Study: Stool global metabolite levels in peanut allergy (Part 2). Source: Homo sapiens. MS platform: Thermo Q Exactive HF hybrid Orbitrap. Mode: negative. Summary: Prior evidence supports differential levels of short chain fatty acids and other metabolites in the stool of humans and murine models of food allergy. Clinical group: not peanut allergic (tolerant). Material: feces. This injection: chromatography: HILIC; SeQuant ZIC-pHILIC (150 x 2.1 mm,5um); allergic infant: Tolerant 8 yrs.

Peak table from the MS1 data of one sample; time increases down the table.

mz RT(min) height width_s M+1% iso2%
257.0666 7.69 1.3e6 13 10 -
122.0652 7.69 3.6e5 12 - -
130.0596 7.72 1.5e6 15 - -
272.0777 7.72 6.9e5 13 10 -
161.0449 7.72 4.0e5 24 - -
360.1050 7.72 3.4e5 15 - -
128.0344 7.74 3.8e7 13 3 -
213.0877 7.74 7.9e5 19 10 -
215.0558 7.74 4.8e5 13 7 -
448.1208 7.74 3.9e5 12 - -
155.0091 7.77 2.2e7 11 3 -
269.0418 7.77 8.0e6 14 7 1
111.0190 7.77 5.6e6 11 2 -
135.0654 7.77 3.6e6 15 5 -
202.0466 7.77 8.8e5 11 3 -
139.0206 7.77 5.8e5 13 - -
139.0795 7.77 5.2e5 10 - -
173.0813 7.77 4.4e5 13 - -
128.0601 7.77 4.1e5 6 - -
139.0504 7.80 5.2e7 14 5 -
362.0630 7.80 2.1e6 11 13 -
95.0604 7.80 5.2e5 11 - -
283.0935 7.80 4.8e5 16 - -
335.0886 7.80 4.0e5 11 17 -
206.0456 7.82 6.8e7 16 11 -
162.0555 7.82 8.2e5 13 - -
139.0805 7.82 5.0e5 14 - -
346.1046 7.82 4.7e5 11 19 -
230.0667 7.82 4.6e5 16 16 -
139.0215 7.82 4.2e5 19 - -
329.1029 7.82 3.5e5 18 21 -
157.0613 7.82 3.4e5 34 - -
297.1093 7.85 3.4e6 18 11 1
201.1130 7.85 1.1e6 25 7 -
100.0520 7.85 5.6e5 25 - -
206.0976 7.85 4.5e5 11 - -
164.0474 7.85 3.5e5 14 23 -
413.0991 7.85 3.4e5 13 25 -
205.9919 7.88 6.1e5 14 9 -
206.0998 7.90 5.3e5 16 - -
